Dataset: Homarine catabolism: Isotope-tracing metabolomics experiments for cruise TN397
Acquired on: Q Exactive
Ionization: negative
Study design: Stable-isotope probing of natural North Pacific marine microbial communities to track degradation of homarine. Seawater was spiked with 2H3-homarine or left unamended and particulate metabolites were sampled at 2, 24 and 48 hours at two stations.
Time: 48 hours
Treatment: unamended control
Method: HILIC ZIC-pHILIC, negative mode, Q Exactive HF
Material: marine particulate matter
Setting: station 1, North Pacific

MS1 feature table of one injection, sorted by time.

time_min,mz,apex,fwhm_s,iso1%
21.75,139.0616,4.4e4,16,-
21.81,180.0409,4.7e4,27,-
21.83,132.0387,4.4e4,18,-
21.83,114.0550,4.2e4,25,-
21.83,88.0393,3.7e4,9,-
21.84,230.1047,5.1e4,36,-
21.84,226.9023,4.4e4,20,-
21.87,107.0369,7.7e4,10,-
21.87,111.9880,4.7e4,14,-
21.87,226.0735,4.6e4,23,-
21.89,61.0016,2.4e5,6,-
21.89,167.0455,3.8e4,10,-
21.91,61.0360,9.9e4,19,-
21.91,207.9531,5.1e4,6,-
21.92,122.0714,6.2e4,18,-
21.92,144.0194,6.2e4,23,-
21.92,199.0734,5.8e4,11,-
21.92,99.0553,5.6e4,4,-
21.92,146.0463,5.0e4,20,-
21.92,168.0772,4.7e4,24,-
21.92,213.0881,4.6e4,11,-
21.92,192.0774,4.0e4,23,-
21.92,241.0843,3.7e4,9,-
21.94,143.0355,8.1e4,14,-
21.95,61.0270,9.1e4,48,-
21.95,148.0620,6.0e4,52,-
21.95,164.0572,3.8e4,8,-
21.97,208.9496,6.6e4,40,-
21.97,127.0391,3.9e4,12,-
21.98,228.0698,5.3e4,41,-
21.98,121.0591,4.9e4,53,-
22.00,61.0088,1.4e5,25,-
22.00,211.0736,4.3e4,10,-
22.00,115.0058,4.3e4,24,-
22.01,96.9590,4.9e5,6,-
22.01,137.0712,3.7e4,16,-
22.03,206.0679,5.2e4,8,-
22.03,139.0616,4.3e4,16,-
22.06,174.0415,3.9e4,6,-
22.09,61.0014,2.0e5,6,-
22.09,113.0234,4.1e4,33,-
22.11,256.9468,5.4e4,31,-
22.12,131.0435,4.7e4,13,-
22.12,246.0999,4.5e4,14,-
22.15,218.0681,5.7e4,25,-
22.17,83.0320,4.4e4,7,-
22.18,93.0335,3.4e5,251,-
22.18,103.0138,6.5e4,36,-
22.18,132.0387,4.7e4,13,-
22.20,92.9588,5.6e4,7,-
22.20,283.2646,4.1e4,9,-
22.21,93.0195,6.0e4,22,-
22.21,119.0478,4.9e4,22,-
22.23,139.0504,1.8e5,89,-
22.23,68.0242,5.5e4,14,-
22.23,100.9981,4.4e4,5,-
22.25,140.0456,2.2e5,45,-
22.25,107.0369,8.5e4,17,-
22.25,204.0887,7.7e4,29,-
22.25,92.0131,6.2e4,33,-
22.25,121.0033,5.1e4,11,-
22.25,170.0467,4.6e4,9,-
22.25,96.0317,4.3e4,22,-
22.25,123.9994,4.1e4,13,-
22.26,61.0011,3.9e5,5,-
22.26,164.0572,3.8e4,8,-
22.28,98.0237,4.9e5,78,-
22.28,99.0189,4.5e5,88,-
22.28,138.0300,1.6e5,60,-
22.28,79.0290,1.4e5,32,-
22.28,99.0077,5.7e4,96,-
22.28,178.0730,4.2e4,18,-
22.29,163.0699,4.6e4,14,-
22.35,212.2354,4.0e4,6,-
22.37,108.0193,4.9e5,105,-
22.37,107.0433,4.8e5,120,-
22.37,111.0190,3.6e5,106,-
22.37,119.0241,3.2e5,46,-
22.37,116.0244,2.7e5,92,-
22.37,202.0731,2.1e5,46,-
22.37,172.0622,1.9e5,71,-
22.37,117.0198,1.6e5,7,-
22.37,201.0779,1.3e5,48,-
22.37,228.0889,1.0e5,53,-
22.37,142.0402,9.0e4,52,-
22.37,146.0545,8.1e4,32,-
22.37,109.0033,6.7e4,52,-
22.37,158.0716,6.7e4,41,-
22.37,230.1047,6.7e4,6,-
22.37,232.0839,6.5e4,21,-
22.37,180.0410,5.9e4,14,-
22.37,125.0711,5.9e4,16,-
22.37,220.0837,5.2e4,6,-
22.37,82.0481,5.1e4,19,-
22.37,163.0505,5.0e4,10,-
22.37,137.0711,4.8e4,6,-
22.39,156.0406,4.7e4,20,-
22.39,124.0588,3.9e4,6,-
22.40,172.0510,7.1e4,26,-
22.40,69.0163,6.1e4,33,-
22.40,143.0453,5.1e4,18,-
22.42,101.0233,3.6e5,11,-
22.42,61.0088,1.4e5,34,-
22.42,61.0361,9.9e4,44,-
22.42,61.0270,8.5e4,7,-
22.42,61.9695,5.2e4,6,-
22.42,115.0058,4.6e4,15,-
22.42,243.1000,4.3e4,33,-
22.42,108.0322,4.1e4,32,-
22.43,61.0047,6.7e4,6,-
22.43,122.0238,6.3e4,32,-
22.45,135.0384,4.3e4,6,-
22.46,124.0506,4.6e5,11,-
22.46,160.0621,1.6e5,10,-
22.46,100.9845,1.5e5,19,-
22.46,150.9586,7.2e4,25,-
22.46,149.0825,5.7e4,10,-
22.46,229.0843,5.3e4,31,-
22.46,249.9704,5.0e4,8,-
22.46,88.0393,5.0e4,18,-
22.48,93.0276,6.3e4,58,-
22.49,158.0546,3.9e4,7,-
22.51,61.9982,1.1e5,68,-
22.51,61.0271,9.6e4,13,-
22.52,61.0174,4.4e5,7,-
22.52,96.9763,5.3e4,19,-
22.52,199.0734,5.3e4,32,-
22.52,213.0883,4.9e4,9,-
22.52,153.0662,4.2e4,12,-
22.52,226.0733,4.1e4,30,-
22.54,219.0885,5.8e4,31,-
22.54,205.1595,4.7e4,20,-
22.54,256.9466,4.1e4,16,-
22.56,107.0369,8.4e4,6,-
22.56,192.0774,6.0e4,32,-
22.56,170.0466,5.9e4,8,-
22.56,109.9410,5.6e4,32,-
22.57,61.0006,5.1e5,20,-
22.60,156.9424,4.6e4,18,-
22.60,84.0208,4.2e4,7,-
22.63,83.0320,4.4e4,7,-
22.65,124.0506,5.0e5,7,-
22.65,181.0726,6.2e4,40,-
22.65,150.9586,5.2e4,16,-
22.65,135.0384,4.5e4,15,-
22.66,98.9657,3.6e5,31,-
22.66,61.9982,9.9e4,21,-
22.66,222.9297,4.4e4,10,-
22.68,93.0195,7.2e4,38,-
22.68,118.0036,7.1e4,78,-
22.69,89.0134,2.7e5,59,-
22.69,210.0783,7.6e4,18,-
22.69,232.0840,7.3e4,54,-
22.69,84.0443,5.8e4,128,-
22.69,132.0387,4.2e4,23,-
22.69,241.0843,3.9e4,9,-
22.71,76.9902,4.7e5,58,-
22.73,119.0479,4.3e4,8,-
22.74,61.0270,7.9e4,9,-
22.76,61.0087,1.2e5,15,-
22.76,230.1047,6.6e4,12,-
22.76,124.0142,5.5e4,28,-
22.76,172.0067,4.1e4,9,-
22.76,123.0666,4.1e4,12,-
22.76,255.1001,4.1e4,9,-
22.76,96.0273,4.0e4,7,-
22.77,61.0175,3.4e5,9,-
22.77,146.0715,1.6e5,75,-
22.77,61.0023,1.6e5,7,-
22.77,158.0464,1.0e5,9,-
22.77,176.0572,6.9e4,10,-
22.77,96.0444,6.7e4,70,-
22.77,125.0711,5.7e4,49,-
22.77,211.9120,4.3e4,5,-
22.77,96.0317,4.3e4,14,-
22.77,230.0682,4.0e4,7,-
22.79,99.0189,4.5e5,27,-
22.79,143.0453,5.8e4,19,-
22.79,124.0476,4.7e4,24,-
22.79,170.0466,4.7e4,7,-
22.80,162.0666,3.4e5,163,-
22.80,67.0289,2.8e5,142,-
22.80,160.0509,2.4e5,108,-
22.80,135.0303,1.8e5,26,-
22.80,135.0554,1.7e5,107,-
22.80,137.0459,1.5e5,43,-
22.80,174.0666,1.3e5,33,-
22.80,94.0399,1.1e5,6,-
22.80,151.0617,1.0e5,39,-
22.80,159.0304,8.8e4,17,-
22.80,225.0892,6.6e4,94,-
22.80,141.0660,6.6e4,44,-
22.80,80.0242,6.4e4,20,-
22.80,144.0195,6.3e4,11,-
22.80,151.0698,4.3e4,7,-
22.80,111.9880,4.1e4,15,-
22.82,132.0194,1.2e5,22,-
22.82,135.0667,1.0e5,51,-
22.82,139.0616,7.2e4,31,-
22.82,84.0443,5.6e4,10,-
